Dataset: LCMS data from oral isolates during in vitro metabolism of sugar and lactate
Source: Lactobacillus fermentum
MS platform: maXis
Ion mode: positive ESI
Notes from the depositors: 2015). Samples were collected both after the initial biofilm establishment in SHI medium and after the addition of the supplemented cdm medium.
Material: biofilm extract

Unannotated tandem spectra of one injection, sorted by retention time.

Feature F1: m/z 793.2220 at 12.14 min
{"productMz": [116.0535, 149.1311, 156.1381, 172.1144, 173.1164, 174.1142, 184.0709, 234.1647, 259.2803, 294.2010, 339.2886, 432.9957, 433.9990, 434.9946, 436.0032, 439.3571, 466.5723, 471.1001, 473.1008, 480.2073, 507.3984, 549.9741, 627.2393, 628.2456, 629.2367, 790.5739, 790.6161, 793.2331], "I": [23, 14, 23, 100, 23, 13, 24, 13, 13, 15, 16, 84, 38, 66, 30, 13, 12, 39, 12, 13, 16, 15, 43, 14, 18, 14, 15, 14]}

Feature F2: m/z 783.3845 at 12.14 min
{"productMz": [100.0807, 109.1034, 116.0530, 124.9996, 156.1382, 157.1400, 172.1144, 174.1092, 184.0738, 185.0773, 200.1634, 264.2686, 332.9630, 352.1079, 354.1042, 383.2214, 384.2177, 423.1545, 424.1578, 425.1517, 427.1548, 439.1292, 441.1340, 455.3307, 471.1015, 473.1164, 627.2427, 783.3837], "I": [5, 12, 14, 7, 29, 6, 41, 6, 100, 7, 5, 10, 5, 6, 7, 10, 12, 55, 20, 42, 7, 9, 6, 7, 10, 10, 5, 56]}

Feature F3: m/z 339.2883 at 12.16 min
{"productMz": [100.9547, 131.0043, 156.1455, 158.9332, 204.9369, 219.1084, 247.1207, 260.2361, 273.8454, 288.9743, 295.1404, 299.1680, 301.1609, 316.0181, 325.1076, 335.7103, 335.8853, 336.7028, 337.1057, 337.2093, 337.2712, 339.2874], "I": [2, 3, 3, 2, 3, 2, 3, 3, 3, 3, 2, 3, 3, 3, 2, 1, 1, 1, 2, 1, 8, 100]}

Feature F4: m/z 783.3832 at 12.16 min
{"productMz": [101.0807, 117.0466, 155.8248, 156.1388, 157.1450, 172.1151, 173.1173, 184.0727, 207.1537, 254.0577, 257.2270, 264.2680, 345.9222, 352.1052, 363.1792, 363.2058, 383.2150, 423.1530, 424.1606, 425.1543, 426.4095, 427.1742, 439.1320, 466.3400, 473.1009, 629.2506, 731.4290, 783.3740], "I": [7, 7, 6, 29, 11, 29, 9, 100, 7, 6, 6, 10, 6, 7, 7, 7, 14, 52, 12, 31, 8, 7, 11, 7, 17, 8, 7, 72]}

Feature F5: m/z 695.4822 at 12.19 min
{"productMz": [116.0518, 172.1140, 173.1188, 174.1122, 227.1855, 260.9814, 288.9235, 314.9964, 330.2882, 335.2525, 336.2568, 337.0973, 352.3123, 369.2729, 375.2784, 378.3303, 381.2679, 383.2155, 383.2936, 383.8900, 384.2204, 385.2058, 415.2113, 471.1961, 471.2825, 552.5345, 584.8947, 693.4752], "I": [18, 60, 10, 9, 5, 7, 5, 4, 5, 30, 8, 5, 5, 5, 5, 6, 7, 100, 5, 5, 23, 13, 5, 6, 5, 6, 5, 6]}

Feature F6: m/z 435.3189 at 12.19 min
{"productMz": [98.9788, 109.0992, 129.9676, 135.0001, 143.0908, 148.1193, 149.1383, 157.0961, 172.1161, 176.0715, 209.0946, 220.1436, 251.2013, 307.6679, 336.2684, 339.2676, 340.9265, 349.2075, 363.2134, 375.2939, 383.2079, 394.0478, 395.0360, 397.2225, 419.3172, 432.2899, 432.9883, 435.3170], "I": [11, 13, 6, 10, 10, 9, 10, 8, 8, 7, 8, 10, 7, 10, 9, 6, 7, 12, 11, 9, 12, 9, 6, 6, 8, 10, 10, 100]}

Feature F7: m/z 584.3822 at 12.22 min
{"productMz": [92.0555, 102.0655, 132.9637, 273.1509, 282.2777, 282.9301, 283.2875, 300.2882, 315.0034, 335.2518, 336.2515, 361.2021, 427.3428, 445.8046, 511.7380, 512.9633, 517.8610, 527.2691, 541.1141, 541.4382, 542.1762, 564.5366, 565.5350, 566.5519, 566.9657, 582.3660, 582.4239, 584.3824], "I": [11, 14, 10, 9, 72, 10, 26, 46, 9, 19, 12, 10, 11, 12, 9, 11, 11, 9, 11, 13, 20, 46, 27, 12, 10, 9, 11, 100]}

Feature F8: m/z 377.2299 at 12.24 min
{"productMz": [109.0992, 156.1382, 157.1427, 159.1164, 162.1330, 185.9237, 188.9617, 189.1697, 200.8549, 209.0601, 249.9098, 262.1016, 264.9413, 269.0321, 307.2004, 312.1806, 327.2283, 328.9478, 331.1352, 335.2556, 337.2545, 354.2163, 354.9433, 356.1412, 365.1556, 370.0306, 375.2299, 377.2331], "I": [5, 100, 16, 5, 4, 6, 6, 4, 4, 5, 5, 6, 5, 7, 4, 4, 5, 3, 5, 4, 5, 6, 6, 5, 7, 4, 4, 11]}

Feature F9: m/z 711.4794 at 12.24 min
{"productMz": [121.1032, 124.9974, 135.0047, 151.1306, 156.1380, 157.1368, 172.1222, 184.0696, 226.9516, 243.0726, 265.9595, 298.1706, 310.9371, 324.9606, 337.0280, 350.2981, 393.0411, 399.2104, 400.2103, 401.2064, 402.3438, 422.2362, 422.8826, 525.1783, 644.0090, 644.9945, 676.6323, 692.5085], "I": [6, 7, 5, 6, 5, 6, 6, 13, 6, 9, 5, 7, 7, 5, 6, 6, 6, 100, 21, 13, 6, 6, 6, 7, 12, 6, 7, 6]}

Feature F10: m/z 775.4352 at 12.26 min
{"productMz": [98.9986, 136.1124, 137.1149, 145.1000, 152.1354, 156.1505, 184.0744, 185.0736, 247.1739, 301.2094, 335.2620, 399.0890, 399.2100, 400.2065, 401.2079, 432.1783, 463.3237, 464.8457, 513.9601, 545.4282, 593.3432, 636.0271, 642.7906, 648.9307, 772.2875, 772.5820, 772.7134, 773.5864], "I": [12, 10, 13, 13, 10, 13, 100, 19, 11, 13, 12, 11, 70, 43, 24, 10, 11, 12, 13, 10, 10, 10, 11, 11, 10, 38, 11, 45]}

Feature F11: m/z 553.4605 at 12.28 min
{"productMz": [133.0808, 173.0740, 175.1222, 226.9547, 252.2687, 264.2680, 278.8909, 312.1807, 330.9144, 338.2714, 343.3305, 356.2870, 363.2249, 363.3197, 390.8742, 441.3075, 454.3333, 484.2324, 486.2096, 524.8091, 533.4200, 537.5140, 550.5309, 550.6247, 551.3732, 551.5435, 551.6256, 553.4581], "I": [8, 9, 8, 11, 8, 12, 8, 7, 9, 10, 9, 10, 7, 8, 8, 10, 10, 7, 8, 9, 11, 7, 13, 8, 9, 7, 9, 100]}

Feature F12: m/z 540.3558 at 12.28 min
{"productMz": [184.0722, 200.9537, 220.9358, 246.9644, 248.2514, 256.2577, 257.2654, 268.8886, 282.2812, 284.2785, 289.1639, 301.2888, 311.3008, 312.2987, 314.3364, 328.2299, 397.3853, 493.7691, 496.1733, 498.3923, 521.4634, 521.5134, 529.8637, 537.4863, 538.3957, 538.5417, 538.7190, 540.3522], "I": [10, 11, 9, 9, 13, 19, 8, 9, 9, 9, 14, 10, 9, 13, 10, 14, 10, 10, 11, 10, 8, 9, 10, 8, 9, 12, 12, 100]}

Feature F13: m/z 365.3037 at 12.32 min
{"productMz": [147.1158, 149.0192, 158.9657, 160.9416, 184.0748, 226.9516, 239.0657, 242.1063, 259.2354, 267.1161, 277.1453, 309.2151, 331.2691, 339.1686, 351.2745, 363.2970, 365.3035], "I": [10, 5, 3, 6, 4, 3, 3, 5, 4, 8, 6, 4, 4, 3, 4, 4, 100]}

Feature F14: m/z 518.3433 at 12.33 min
{"productMz": [162.9373, 175.0405, 176.9917, 228.1404, 256.9525, 283.2784, 285.2715, 291.3099, 304.1835, 369.2346, 381.2780, 383.0832, 384.9787, 389.3056, 410.9440, 434.0585, 439.0024, 447.3944, 473.8350, 477.3298, 479.3179, 480.3554, 481.3592, 507.3400, 512.6703, 515.3931, 516.4263, 518.3391], "I": [11, 7, 11, 11, 8, 10, 10, 10, 11, 9, 8, 13, 9, 8, 10, 9, 8, 10, 8, 8, 8, 8, 10, 8, 12, 25, 9, 100]}

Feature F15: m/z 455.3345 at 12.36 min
{"productMz": [109.1012, 132.0450, 139.1355, 140.1443, 174.0098, 176.0108, 197.9798, 198.9920, 202.1572, 234.0371, 254.0450, 288.2339, 300.0085, 301.2093, 385.1817, 392.2405, 410.3189, 410.9883, 412.1474, 413.2832, 414.1318, 414.2696, 415.1364, 452.5157, 453.3412, 453.4202, 453.5247, 455.3343], "I": [14, 10, 10, 22, 11, 19, 11, 10, 10, 11, 13, 10, 11, 11, 10, 11, 12, 10, 14, 17, 12, 13, 20, 20, 10, 15, 10, 100]}

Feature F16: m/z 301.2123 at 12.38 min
{"productMz": [91.0520, 95.0953, 103.0753, 120.9674, 155.0903, 174.1621, 212.0924, 232.9855, 239.2411, 240.2364, 245.2284, 257.2379, 258.2477, 259.0143, 259.2531, 276.2614, 283.2610, 301.2120], "I": [9, 11, 7, 12, 11, 7, 11, 12, 7, 8, 7, 7, 27, 8, 10, 8, 10, 100]}

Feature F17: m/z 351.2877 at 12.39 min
{"productMz": [96.0876, 101.0406, 113.0803, 114.9525, 136.9099, 156.1505, 172.1081, 184.0771, 264.2680, 308.1604, 309.2134, 310.2215, 310.7511, 311.2249, 311.2845, 312.1489, 313.2943, 331.2945, 333.2898, 335.2983, 343.2898, 349.1813, 349.2859, 349.3265, 351.2851], "I": [6, 7, 8, 6, 8, 7, 9, 9, 14, 6, 7, 7, 8, 6, 7, 4, 7, 13, 6, 6, 10, 29, 14, 4, 100]}

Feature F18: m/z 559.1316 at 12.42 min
{"productMz": [107.9671, 140.1493, 158.9683, 165.0245, 173.0739, 184.8885, 204.9341, 221.8893, 269.2247, 270.9746, 272.1684, 302.2152, 321.1545, 354.8908, 399.1327, 399.2321, 413.3156, 422.3548, 489.3125, 489.3873, 491.9221, 524.8271, 539.2178, 556.1190, 556.3990, 556.4899, 557.4988, 559.1306], "I": [9, 9, 11, 13, 17, 11, 9, 10, 10, 11, 9, 11, 10, 10, 9, 10, 17, 9, 12, 9, 9, 9, 9, 15, 14, 12, 9, 100]}

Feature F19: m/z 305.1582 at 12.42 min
{"productMz": [107.0839, 151.1477, 152.1157, 185.0455, 215.0795, 247.1707, 305.1569], "I": [6, 10, 11, 10, 10, 13, 100]}

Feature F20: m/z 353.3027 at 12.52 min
{"productMz": [98.9867, 125.0063, 131.9605, 136.1124, 184.0704, 188.1474, 194.0180, 208.2093, 256.2663, 264.2625, 275.2305, 291.0893, 311.2317, 312.2299, 313.2893, 314.2905, 319.7545, 321.3187, 329.2458, 330.9506, 331.2982, 332.3060, 334.2789, 347.2133, 351.1106, 351.2225, 351.3063, 353.3035], "I": [7, 7, 7, 8, 21, 7, 12, 7, 7, 12, 7, 7, 17, 7, 7, 7, 12, 9, 8, 7, 12, 8, 13, 12, 8, 7, 22, 100]}

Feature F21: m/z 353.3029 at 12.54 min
{"productMz": [99.0660, 121.1011, 143.0552, 151.1479, 165.9719, 183.8159, 184.0730, 216.0146, 232.1440, 250.2499, 253.8359, 264.2685, 265.2682, 266.2778, 269.1205, 270.9781, 295.2775, 296.3283, 307.2879, 312.8810, 313.2965, 314.2448, 331.2332, 331.2968, 332.2967, 335.1456, 351.2919, 353.3016], "I": [11, 10, 12, 11, 17, 9, 68, 11, 11, 12, 12, 34, 20, 9, 9, 10, 14, 9, 12, 9, 15, 8, 10, 22, 33, 14, 28, 100]}

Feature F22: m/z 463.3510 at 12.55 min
{"productMz": [95.0837, 142.9981, 198.9950, 255.0677, 256.9560, 262.8595, 273.1775, 310.3066, 316.0360, 327.2326, 328.2373, 336.1811, 350.2015, 382.1921, 383.1849, 389.2235, 393.2979, 399.1848, 410.8072, 420.2188, 431.3350, 449.3080, 456.7760, 460.3597, 460.3670, 461.2829, 461.4081, 463.3501], "I": [8, 5, 5, 4, 6, 7, 7, 6, 4, 10, 5, 7, 10, 9, 5, 5, 4, 8, 6, 8, 6, 7, 4, 8, 7, 4, 5, 100]}

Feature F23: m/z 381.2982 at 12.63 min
{"productMz": [109.1019, 116.0497, 129.0503, 174.9456, 184.0694, 203.1431, 264.2677, 279.2198, 281.1119, 282.2710, 289.1231, 306.2817, 314.2092, 314.9964, 315.2224, 324.2863, 366.3682, 376.9148, 379.0739, 379.1940, 379.2909, 381.2965], "I": [24, 12, 9, 9, 11, 9, 6, 9, 9, 11, 7, 10, 7, 9, 12, 6, 7, 4, 9, 8, 9, 100]}

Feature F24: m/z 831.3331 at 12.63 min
{"productMz": [116.0543, 140.1427, 172.1154, 173.1180, 184.0731, 382.0596, 415.1880, 439.1322, 440.1350, 441.1303, 442.1310, 827.6900], "I": [10, 4, 29, 4, 21, 8, 4, 100, 18, 43, 5, 3]}

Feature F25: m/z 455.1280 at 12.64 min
{"productMz": [116.0493, 119.0532, 128.1418, 149.1431, 162.0291, 172.1150, 195.1144, 203.1431, 270.9679, 301.0124, 324.0641, 354.1029, 367.2105, 390.2446, 394.1465, 395.1602, 415.1880, 415.3085, 416.1867, 417.1843, 427.3510, 437.8772, 440.3586, 445.3130, 452.5189, 453.4290, 453.5236, 455.1277], "I": [12, 6, 8, 6, 6, 11, 6, 8, 8, 7, 9, 8, 7, 7, 6, 11, 100, 10, 20, 10, 11, 7, 6, 8, 16, 9, 9, 18]}

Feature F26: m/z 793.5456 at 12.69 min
{"productMz": [135.0046, 146.9912, 172.1125, 184.0727, 206.0151, 336.1732, 355.2092, 408.2370, 415.1811, 447.3511, 448.3600, 463.2247, 466.9630, 478.2985, 491.3171, 495.2289, 512.4807, 542.4899, 543.4890, 666.4868, 667.4844, 725.5520, 726.5566, 727.5341, 727.5704, 780.5271, 790.6153, 793.5509], "I": [16, 19, 23, 96, 15, 13, 14, 13, 23, 25, 18, 15, 13, 14, 13, 23, 16, 55, 45, 14, 16, 100, 45, 19, 30, 14, 14, 24]}

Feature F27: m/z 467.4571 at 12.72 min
{"productMz": [109.1158, 126.1324, 127.1268, 128.1431, 142.1543, 157.1717, 158.1688, 172.1156, 183.1845, 184.1913, 191.9746, 201.1968, 242.2827, 244.0641, 263.7536, 272.2470, 311.2989, 312.2904, 313.3102, 336.3267, 353.1606, 381.3245, 387.2741, 435.2948, 465.2360, 465.3159, 465.4120, 467.4563], "I": [5, 5, 6, 5, 6, 5, 5, 5, 10, 6, 7, 15, 7, 5, 4, 5, 12, 4, 4, 5, 7, 5, 7, 5, 6, 5, 6, 100]}

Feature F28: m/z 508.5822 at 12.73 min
{"productMz": [180.9667, 207.1709, 218.1226, 227.1764, 242.9647, 250.2401, 256.3053, 270.3138, 271.0989, 298.2563, 328.0314, 381.2856, 397.3215, 434.2906, 447.3185, 447.3648, 461.1584, 465.2446, 465.3203, 466.3355, 469.2927, 470.3021, 484.8409, 487.1838, 488.2738, 506.2959, 506.4648, 508.5793], "I": [6, 7, 5, 4, 6, 5, 6, 6, 6, 6, 8, 8, 7, 7, 6, 5, 6, 5, 5, 7, 6, 5, 4, 5, 6, 6, 11, 100]}

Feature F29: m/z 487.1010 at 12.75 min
{"productMz": [137.0752, 150.1243, 156.1379, 157.1390, 158.1463, 172.1214, 189.1642, 200.2023, 213.1487, 218.2167, 228.2336, 233.1941, 283.2683, 378.2180, 419.1705, 423.1652, 423.3778, 424.1521, 425.1503, 430.3885, 444.4190, 445.3130, 448.1664, 448.3504, 484.4829, 485.3695, 485.4824, 487.0992], "I": [10, 7, 100, 11, 8, 8, 11, 8, 8, 8, 10, 9, 11, 9, 8, 15, 9, 13, 23, 8, 8, 8, 7, 11, 12, 10, 10, 14]}

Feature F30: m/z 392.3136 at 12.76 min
{"productMz": [96.9636, 124.9996, 146.9348, 155.0085, 172.1091, 181.0122, 184.0734, 184.8858, 186.0132, 204.0847, 262.2465, 264.2755, 313.1694, 315.2189, 333.2970, 348.0035, 351.3267, 369.2728, 371.2067, 371.2719, 380.2721, 389.3488, 390.4019, 392.3133], "I": [8, 6, 9, 6, 3, 7, 9, 9, 6, 7, 4, 8, 4, 4, 3, 8, 4, 7, 4, 5, 6, 3, 5, 100]}

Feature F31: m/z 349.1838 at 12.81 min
{"productMz": [125.0018, 167.9957, 184.0724, 185.0753, 221.2257, 241.8865, 264.2709, 289.2179, 305.2397, 309.2058, 333.2898, 343.2824, 347.1687, 347.2911, 347.3319, 349.1826], "I": [7, 7, 34, 11, 7, 8, 40, 8, 6, 7, 11, 11, 7, 5, 4, 100]}

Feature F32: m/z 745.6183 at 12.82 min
{"productMz": [124.9974, 139.0794, 146.9758, 151.1306, 173.0765, 184.0739, 184.1559, 185.0774, 206.0581, 270.9713, 278.2763, 279.2898, 361.1795, 404.8586, 558.5010, 602.5651, 603.5334, 605.5341, 606.5598, 660.6127, 725.5461, 727.6394, 742.5638, 743.4736, 743.5460, 743.7108, 743.9803, 745.6105], "I": [7, 9, 8, 8, 7, 100, 9, 22, 9, 7, 8, 7, 10, 8, 7, 10, 18, 14, 11, 8, 12, 9, 12, 19, 15, 7, 8, 23]}

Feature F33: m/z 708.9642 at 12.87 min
{"productMz": [169.1946, 184.0724, 185.0740, 186.0801, 265.9625, 310.3090, 321.1971, 346.1125, 356.3484, 357.3596, 378.3366, 440.3334, 472.8908, 498.8851, 504.8772, 564.5568, 565.5502, 679.4561, 686.5817, 695.2339, 701.6506, 705.5587, 705.6002, 706.2733, 706.4866, 706.5760, 706.6745, 708.9615], "I": [6, 21, 8, 15, 6, 8, 7, 6, 21, 6, 6, 7, 7, 6, 7, 22, 7, 6, 6, 9, 6, 19, 21, 7, 12, 15, 6, 100]}

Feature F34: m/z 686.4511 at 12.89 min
{"productMz": [150.1290, 156.1354, 184.0793, 225.1590, 262.9461, 299.2503, 315.0103, 332.3019, 339.2893, 378.3415, 463.2547, 473.5357, 535.3377, 535.4390, 547.4979, 549.5144, 615.3924, 617.5142, 632.8132, 639.4540, 643.7338, 644.0317, 649.5994, 682.4784, 683.0712, 683.6344, 684.9450, 686.4500], "I": [5, 4, 4, 4, 5, 4, 4, 4, 4, 5, 4, 5, 5, 4, 7, 4, 4, 6, 4, 4, 5, 5, 4, 4, 4, 4, 4, 100]}

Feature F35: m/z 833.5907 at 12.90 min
{"productMz": [146.9830, 184.0733, 185.0790, 204.9624, 268.0046, 328.2151, 341.2984, 424.9022, 475.3069, 477.3325, 479.3369, 522.5881, 613.6115, 629.5392, 647.4948, 649.5109, 650.5174, 650.5723, 651.5909, 653.5974, 654.6094, 698.9032, 773.5120, 776.6126, 830.5579, 831.5770, 831.6906, 833.5843], "I": [49, 100, 15, 8, 8, 8, 10, 8, 8, 20, 11, 12, 9, 8, 9, 20, 22, 13, 9, 20, 11, 8, 9, 10, 40, 21, 28, 49]}

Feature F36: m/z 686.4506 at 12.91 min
{"productMz": [120.9674, 150.1302, 184.0786, 200.9535, 226.9489, 227.9690, 235.0729, 244.9728, 265.2781, 279.1267, 294.9557, 317.2113, 331.2472, 340.2946, 409.1907, 431.1683, 432.1531, 462.9080, 480.2593, 481.2106, 509.4578, 566.8820, 602.8188, 612.7592, 683.5062, 683.9717, 684.7005, 686.4503], "I": [9, 7, 9, 10, 7, 9, 7, 8, 9, 8, 9, 7, 8, 8, 7, 13, 7, 8, 9, 7, 9, 7, 9, 10, 7, 7, 8, 100]}

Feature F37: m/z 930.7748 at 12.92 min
{"productMz": [172.1152, 227.0763, 409.1825, 431.1664, 522.5963, 523.6004, 524.6036], "I": [6, 4, 5, 5, 100, 48, 14]}

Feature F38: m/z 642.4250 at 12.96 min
{"productMz": [130.1628, 148.9973, 150.1267, 172.1195, 173.0241, 189.1067, 264.2646, 310.3103, 337.1667, 338.9267, 340.3473, 390.3743, 431.1665, 455.3474, 475.2048, 490.3430, 511.4048, 582.4424, 597.4998, 599.4822, 600.4738, 621.5894, 639.9495, 640.3735, 640.4760, 640.5093, 640.5872, 642.4224], "I": [2, 2, 4, 2, 2, 3, 2, 2, 2, 2, 4, 2, 2, 3, 2, 2, 2, 2, 2, 3, 2, 2, 3, 2, 3, 2, 4, 100]}

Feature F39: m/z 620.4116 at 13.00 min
{"productMz": [133.1037, 228.9828, 271.9680, 313.0813, 323.2596, 324.2560, 331.9612, 349.9627, 364.2380, 393.9695, 395.9763, 413.9788, 415.9698, 436.9573, 455.9861, 458.8108, 472.1165, 477.9819, 478.3379, 539.4625, 540.0038, 541.0062, 558.0092, 617.4456, 618.3832, 618.4567, 618.5964, 620.4085], "I": [5, 5, 5, 4, 11, 10, 7, 5, 5, 8, 5, 6, 6, 5, 5, 5, 5, 9, 5, 4, 21, 5, 9, 8, 5, 6, 12, 100]}

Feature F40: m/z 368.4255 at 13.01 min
{"productMz": [103.0833, 161.1360, 184.0744, 184.8857, 212.2373, 215.0560, 216.9309, 278.2895, 301.2136, 309.2092, 324.3221, 327.2209, 336.1880, 349.3226, 365.0475, 366.1434, 366.2996, 368.4248], "I": [7, 11, 7, 5, 6, 4, 8, 7, 8, 8, 4, 10, 7, 4, 6, 7, 4, 100]}

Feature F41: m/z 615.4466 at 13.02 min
{"productMz": [128.0687, 136.1146, 150.1279, 151.1305, 173.0843, 206.0042, 227.2094, 256.2575, 285.2647, 295.0719, 323.2565, 394.9489, 420.8794, 440.2876, 498.1476, 540.9056, 557.1633, 558.1526, 558.4255, 559.1736, 569.4752, 596.3328, 612.2756, 612.5504, 613.4369, 613.4744, 613.5557, 615.4462], "I": [18, 14, 13, 14, 15, 17, 16, 15, 13, 14, 17, 15, 13, 16, 15, 15, 36, 15, 17, 13, 13, 16, 25, 23, 19, 23, 26, 100]}

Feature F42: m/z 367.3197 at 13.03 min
{"productMz": [130.0696, 133.1082, 145.0974, 161.1359, 169.9919, 184.0752, 216.9190, 217.2005, 236.1420, 243.0949, 245.0693, 264.2612, 271.1545, 278.2860, 293.1911, 301.2090, 307.3292, 322.1322, 322.8792, 327.2243, 328.1430, 329.2427, 338.2527, 349.1737, 365.1400, 365.1880, 365.2786, 367.3163], "I": [4, 5, 5, 4, 4, 6, 4, 4, 5, 5, 3, 3, 3, 3, 3, 8, 3, 3, 2, 3, 3, 18, 3, 3, 16, 2, 3, 100]}

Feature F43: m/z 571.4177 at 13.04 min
{"productMz": [121.1031, 140.1469, 189.1367, 190.1699, 200.9506, 216.9718, 239.0839, 298.8511, 299.0300, 361.2624, 446.4011, 461.3376, 497.4369, 500.8560, 505.5391, 509.3273, 511.3730, 514.3927, 529.4431, 531.4732, 532.4542, 541.4331, 552.2767, 568.3663, 568.5815, 569.4000, 569.5725, 571.4178], "I": [5, 7, 6, 7, 6, 7, 5, 5, 7, 6, 5, 5, 5, 6, 5, 7, 5, 5, 8, 5, 5, 6, 5, 7, 10, 12, 7, 100]}

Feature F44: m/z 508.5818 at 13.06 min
{"productMz": [110.0679, 116.0537, 117.0568, 150.1261, 172.1151, 173.1184, 174.1123, 244.0764, 257.3034, 309.3001, 311.2949, 327.1776, 334.2894, 340.9630, 359.1963, 390.2365, 466.3531, 467.3107, 471.3772, 492.4692, 505.3191, 505.3764, 505.4452, 506.0840, 506.3871, 506.4741, 506.5653, 508.5814], "I": [5, 4, 5, 6, 48, 18, 15, 5, 5, 5, 4, 4, 4, 5, 4, 4, 4, 6, 6, 4, 4, 4, 5, 10, 9, 10, 7, 100]}

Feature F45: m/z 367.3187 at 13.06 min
{"productMz": [201.1707, 225.1143, 251.0845, 298.9750, 303.2365, 319.1886, 325.2297, 329.2376, 341.1578, 364.2531, 364.3519, 365.1387, 365.2908, 367.3166], "I": [12, 10, 10, 11, 11, 11, 13, 49, 9, 8, 8, 37, 20, 100]}

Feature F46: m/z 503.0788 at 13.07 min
{"productMz": [116.0527, 172.1163, 173.1171, 174.1110, 441.1335, 461.3365, 500.4298, 501.3478, 503.0739], "I": [19, 100, 16, 7, 3, 4, 4, 3, 20]}

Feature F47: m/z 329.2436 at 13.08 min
{"productMz": [127.1448, 136.1216, 174.1569, 189.1642, 229.1907, 268.2721, 282.3246, 286.2823, 287.2806, 289.1502, 289.1773, 298.1225, 303.2922, 304.2899, 326.2677, 327.0410, 327.2318, 327.3815, 329.2427], "I": [7, 11, 8, 10, 10, 5, 7, 21, 17, 8, 6, 10, 9, 11, 4, 12, 6, 6, 100]}

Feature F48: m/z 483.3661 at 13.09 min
{"productMz": [149.1310, 150.1293, 158.9934, 170.0968, 172.1168, 199.1409, 200.2067, 203.1658, 223.0915, 227.2185, 272.2505, 282.2912, 288.1765, 300.0499, 395.3011, 413.2792, 422.3425, 424.3694, 439.2903, 442.3071, 451.2883, 480.3291, 480.4508, 480.5410, 481.3549, 481.4633, 481.5591, 483.3623], "I": [10, 9, 8, 9, 10, 7, 10, 8, 12, 8, 7, 8, 9, 7, 8, 7, 7, 7, 7, 7, 7, 7, 13, 17, 34, 15, 22, 100]}

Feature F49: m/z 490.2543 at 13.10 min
{"productMz": [128.0519, 150.0731, 150.1278, 150.1926, 151.1321, 172.1196, 172.9928, 173.1263, 182.9668, 187.1414, 189.1341, 212.1069, 240.2735, 242.2829, 254.1022, 285.1271, 288.9202, 361.0999, 363.0894, 416.3436, 421.3387, 428.2073, 487.1163, 488.1730, 488.3160, 488.3475, 488.4198, 490.2517], "I": [3, 3, 6, 4, 6, 4, 9, 3, 3, 3, 4, 3, 3, 3, 3, 3, 3, 12, 3, 3, 5, 3, 6, 3, 3, 3, 15, 100]}

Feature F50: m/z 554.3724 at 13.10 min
{"productMz": [133.0739, 142.1568, 150.1260, 170.1280, 213.2069, 230.0774, 254.2830, 271.2499, 282.8867, 283.1512, 322.2040, 365.0325, 420.8837, 511.3510, 516.4355, 534.4959, 534.5604, 538.3401, 543.8723, 551.3553, 551.4340, 551.5333, 551.6298, 552.3677, 552.4468, 552.5479, 552.6348, 554.3710], "I": [13, 10, 17, 12, 11, 13, 9, 11, 10, 10, 9, 10, 17, 12, 9, 13, 10, 13, 11, 11, 14, 10, 21, 10, 13, 29, 15, 100]}

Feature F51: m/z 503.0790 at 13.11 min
{"productMz": [105.0649, 116.0530, 118.0500, 167.0658, 170.0839, 172.1151, 173.1157, 174.1175, 194.0096, 199.1886, 308.8910, 310.3092, 388.8411, 422.9562, 439.0317, 441.3241, 450.5276, 459.3077, 460.3214, 461.3382, 463.2846, 464.3191, 488.4068, 500.3337, 500.4221, 501.3427, 501.4106, 501.5249], "I": [11, 12, 10, 9, 9, 100, 9, 11, 12, 11, 14, 9, 9, 13, 9, 12, 9, 20, 15, 30, 9, 10, 9, 10, 19, 13, 13, 9]}
